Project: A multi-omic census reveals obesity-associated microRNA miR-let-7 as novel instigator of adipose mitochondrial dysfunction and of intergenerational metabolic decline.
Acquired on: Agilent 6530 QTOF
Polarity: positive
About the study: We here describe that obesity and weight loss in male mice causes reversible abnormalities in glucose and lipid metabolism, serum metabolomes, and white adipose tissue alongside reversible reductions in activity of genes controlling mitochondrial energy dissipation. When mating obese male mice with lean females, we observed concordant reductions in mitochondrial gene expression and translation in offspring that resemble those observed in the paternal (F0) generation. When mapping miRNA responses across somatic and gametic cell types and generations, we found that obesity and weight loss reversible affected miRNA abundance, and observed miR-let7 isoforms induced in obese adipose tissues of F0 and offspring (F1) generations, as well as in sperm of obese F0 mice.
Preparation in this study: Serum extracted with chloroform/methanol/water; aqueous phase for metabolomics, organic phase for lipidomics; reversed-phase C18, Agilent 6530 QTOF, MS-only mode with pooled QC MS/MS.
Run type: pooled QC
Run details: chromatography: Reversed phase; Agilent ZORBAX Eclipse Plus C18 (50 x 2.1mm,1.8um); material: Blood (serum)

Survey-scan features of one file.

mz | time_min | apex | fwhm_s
223.992 | 1.78 | 8.6e2 | 6
233.029 | 1.79 | 9.0e2 | 2
203.053 | 1.79 | 3.6e3 | 10
337.050 | 1.79 | 6.7e2 | 3
184.983 | 1.80 | 1.2e3 | 6
232.028 | 1.80 | 7.9e2 | 2
310.058 | 1.80 | 6.9e2 | 3
392.112 | 1.80 | 2.5e3 | 3
176.067 | 1.80 | 2.0e3 | 3
353.090 | 1.80 | 1.6e3 | 3
281.023 | 1.80 | 1.5e3 | 2
69.071 | 1.80 | 1.4e3 | 3
303.008 | 1.80 | 1.3e3 | 4
414.095 | 1.80 | 1.3e3 | 3
405.183 | 1.80 | 1.0e3 | 3
212.981 | 1.80 | 9.1e2 | 1
272.097 | 1.80 | 8.1e2 | 3
448.202 | 1.80 | 8.0e2 | 2
288.076 | 1.81 | 3.0e3 | 3
419.171 | 1.81 | 1.6e3 | 2
427.162 | 1.81 | 1.2e3 | 3
87.175 | 1.81 | 9.0e2 | 4
457.124 | 1.81 | 8.2e2 | 2
141.068 | 1.81 | 8.1e2 | 3
221.998 | 1.81 | 8.0e2 | 3
434.134 | 1.81 | 6.9e2 | 2
536.282 | 1.81 | 6.8e2 | 2
141.016 | 1.81 | 3.5e3 | 4
304.046 | 1.81 | 2.6e3 | 3
435.142 | 1.81 | 2.0e3 | 3
182.030 | 1.81 | 1.6e3 | 4
326.029 | 1.81 | 1.5e3 | 3
55.018 | 1.81 | 1.2e3 | 3
302.051 | 1.81 | 8.9e2 | 2
265.084 | 1.81 | 8.1e2 | 2
255.999 | 1.81 | 7.0e2 | 3
322.106 | 1.82 | 3.3e3 | 2
174.124 | 1.82 | 2.4e3 | 4
259.031 | 1.82 | 1.8e3 | 2
73.029 | 1.82 | 1.8e3 | 4
